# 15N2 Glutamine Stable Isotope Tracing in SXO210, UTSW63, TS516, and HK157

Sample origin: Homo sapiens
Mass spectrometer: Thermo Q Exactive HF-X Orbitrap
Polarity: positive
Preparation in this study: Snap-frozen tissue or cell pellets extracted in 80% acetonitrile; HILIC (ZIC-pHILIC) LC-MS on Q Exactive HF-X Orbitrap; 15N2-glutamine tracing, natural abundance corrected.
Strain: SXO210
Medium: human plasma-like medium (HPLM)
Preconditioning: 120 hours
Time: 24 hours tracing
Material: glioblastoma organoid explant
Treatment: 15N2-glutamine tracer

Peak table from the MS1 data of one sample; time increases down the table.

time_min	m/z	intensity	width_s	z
13.40	235.080	6.8e4	51	-
13.40	126.055	6.5e4	45	-
13.40	217.081	5.9e4	43	-
13.40	228.231	5.9e4	21	-
13.40	141.065	4.9e4	21	-
13.40	115.086	4.6e4	58	-
13.40	212.113	4.0e4	24	-
13.40	206.128	3.7e4	10	-
13.40	167.081	3.4e4	10	-
13.42	262.200	2.2e5	111	-
13.42	212.089	1.5e5	5	-
13.42	328.159	1.2e5	125	-
13.42	245.112	6.3e4	21	-
13.42	484.827	3.5e4	18	-
13.42	432.278	3.3e4	50	-
13.44	470.841	5.0e4	17	-
13.44	634.450	4.7e4	7	-
13.44	300.469	4.5e4	76	-
13.44	400.886	3.6e4	23	-
13.46	142.086	5.2e4	28	-
13.46	371.117	4.1e4	14	-
13.46	368.999	3.3e4	20	-
13.48	212.099	3.4e5	5	-
13.48	338.883	7.2e4	28	-
13.48	314.145	4.9e4	23	-
13.48	209.012	3.6e4	13	-
13.50	223.063	4.1e5	102	-
13.50	168.068	6.7e4	18	-
13.50	388.252	5.0e4	17	-
13.52	212.100	3.1e5	18	-
13.52	355.010	5.7e4	29	-
13.52	263.204	4.9e4	8	-
13.52	131.118	4.1e4	6	-
13.52	190.107	3.9e4	15	-
13.52	376.936	3.4e4	12	-
13.54	172.152	1.0e5	54	-
13.54	213.093	6.8e4	8	-
13.54	74.061	6.2e4	28	-
13.54	466.140	4.7e4	15	-
13.54	164.929	4.4e4	31	-
13.54	211.169	3.3e4	13	-
13.56	160.901	1.8e5	49	-
13.56	232.979	6.1e4	22	-
13.58	281.050	3.7e4	36	-
13.58	263.086	3.5e4	15	-
13.60	146.980	4.4e5	77	1
13.60	190.049	8.1e4	66	-
13.60	195.122	6.3e4	14	-
13.60	101.060	5.1e4	15	-
13.60	418.890	3.5e4	16	-
13.60	283.174	3.3e4	7	-
13.62	212.089	1.5e5	14	-
13.62	164.091	8.7e4	18	-
13.62	212.164	7.7e4	10	-
13.62	97.076	7.2e4	27	-
13.62	246.996	7.2e4	15	-
13.62	240.093	6.6e4	36	-
13.62	634.450	4.7e4	12	-
13.63	212.097	2.1e5	8	-
13.63	123.055	1.9e5	84	-
13.63	350.014	1.2e5	37	-
13.63	86.096	1.1e5	59	-
13.63	125.107	1.0e5	21	-
13.63	194.153	8.7e4	55	-
13.63	172.115	8.2e4	7	-
13.63	229.198	7.0e4	17	-
13.63	250.037	6.8e4	23	-
13.63	200.893	4.6e4	12	-
13.63	406.849	4.4e4	9	-
13.63	161.050	3.5e4	22	-
13.65	187.126	1.7e5	88	-
13.65	351.936	1.7e5	86	-
13.65	136.021	1.4e5	43	-
13.65	194.084	9.4e4	37	-
13.65	572.826	5.5e4	53	-
13.65	178.035	4.1e4	22	-
13.65	452.320	4.1e4	28	-
13.65	122.096	3.6e4	8	-
13.65	434.866	3.5e4	24	-
13.65	164.128	3.4e4	7	-
13.67	375.936	2.1e5	80	-
13.67	199.180	1.6e5	50	-
13.67	114.073	1.3e5	24	-
13.67	214.098	9.8e4	14	-
13.67	454.813	6.7e4	64	-
13.67	386.152	6.7e4	27	-
13.67	400.242	5.3e4	91	-
13.67	315.066	5.1e4	30	-
13.67	308.090	4.8e4	13	-
13.67	188.091	4.8e4	34	-
13.67	241.091	4.4e4	17	-
13.67	347.334	3.8e4	29	-
13.67	371.117	3.8e4	18	-
13.67	404.948	3.4e4	21	-
13.67	91.094	3.3e4	10	-
13.69	403.177	1.3e5	38	-
13.69	212.084	4.9e4	28	-
13.69	138.066	4.0e4	16	-
13.69	294.205	3.9e4	24	-
13.69	153.063	3.4e4	7	-
13.69	298.993	3.4e4	17	-
13.69	88.050	3.4e4	17	-
13.71	97.039	1.5e5	50	-
13.71	122.056	1.4e5	10	-
13.71	212.038	1.1e5	34	-
13.71	414.319	1.1e5	110	-
13.71	132.065	8.3e4	9	-
13.71	117.066	4.9e4	62	-
13.71	291.271	3.6e4	6	-
13.71	206.128	3.6e4	15	-
13.71	95.043	3.5e4	7	-
13.73	448.115	1.1e5	60	-
13.73	322.076	8.5e4	12	-
13.73	257.967	8.1e4	58	-
13.73	316.949	4.0e4	6	-
13.75	446.118	5.2e5	101	-
13.75	313.174	8.2e4	49	-
13.75	376.936	3.5e4	6	-
13.77	371.100	4.5e5	102	-
13.77	262.887	1.2e5	12	-
13.77	404.175	1.1e5	40	-
13.77	165.065	6.1e4	15	-
13.77	284.869	5.8e4	12	-
13.77	318.299	5.0e4	16	-
13.79	114.091	6.8e5	54	-
13.79	257.932	5.3e5	12	-
13.79	297.159	6.4e4	9	-
13.79	159.076	4.9e4	21	-
13.79	190.071	4.6e4	29	-
13.79	207.032	4.5e4	18	-
13.79	503.375	3.2e4	17	-
13.81	252.048	5.6e4	42	-
13.81	98.071	5.3e4	15	-
13.81	300.843	3.7e4	9	-
13.83	246.205	1.2e5	13	-
13.83	212.038	1.1e5	6	-
13.83	154.044	8.3e4	23	-
13.83	118.083	7.0e4	8	-
13.83	143.081	5.9e4	21	-
13.83	157.097	4.1e4	7	-
13.83	190.107	3.8e4	17	-
13.83	311.203	3.7e4	15	-
13.83	211.169	3.6e4	13	-
13.83	357.925	3.6e4	8	-
13.83	476.304	3.6e4	5	-
13.83	151.096	3.4e4	12	-
13.85	122.078	2.1e5	9	-
13.85	212.089	1.7e5	13	-
13.85	109.101	1.1e5	83	-
13.85	164.128	7.1e4	13	-
13.85	222.083	5.6e4	42	-
13.85	227.182	4.8e4	17	-
13.85	204.989	4.3e4	15	-
13.85	297.959	3.9e4	46	-
13.85	82.065	3.5e4	10	-
13.87	134.117	2.5e5	95	-
13.87	94.929	1.1e5	20	-
13.87	258.021	6.8e4	42	-
13.87	215.093	6.7e4	17	-
13.89	131.081	1.6e5	94	-
13.89	468.852	1.6e5	40	-
13.89	170.117	7.6e4	13	-
13.89	118.083	6.7e4	16	-
13.89	160.096	5.8e4	14	-
13.89	172.096	5.2e4	46	-
13.89	262.977	3.8e4	13	-
13.89	394.873	3.8e4	7	-
13.90	78.956	2.2e5	95	-
13.90	188.092	4.5e4	9	-
13.90	165.113	4.5e4	16	-
13.90	449.111	3.7e4	15	-
13.92	122.079	1.4e5	7	-
13.92	284.221	7.1e4	39	-
13.92	105.070	5.2e4	14	-
13.94	124.087	3.9e5	9	-
13.94	212.098	3.2e5	21	-
13.94	372.070	6.3e4	27	-
13.94	129.102	5.9e4	47	-
13.94	194.997	5.0e4	7	-
13.94	198.185	4.5e4	43	-
13.94	314.145	4.3e4	39	-
13.94	95.043	3.3e4	13	-
13.96	142.097	5.4e4	37	-
13.96	223.080	4.3e4	42	-
13.96	352.970	4.1e4	52	-
13.98	157.169	7.2e5	9	-
13.98	280.982	1.1e5	14	-
13.98	210.133	8.4e4	27	-
13.98	228.089	8.2e4	7	-
13.98	590.423	7.7e4	28	-
13.98	100.039	6.7e4	25	-
13.98	145.108	5.6e4	28	-
13.98	80.948	5.2e4	13	-
13.98	198.123	4.3e4	22	-
14.00	209.041	3.1e5	95	-
14.00	226.179	2.6e5	108	-
14.00	186.123	2.3e5	40	-
14.00	546.397	8.5e4	37	-
14.00	293.987	8.2e4	34	-
14.00	130.159	6.1e4	21	-
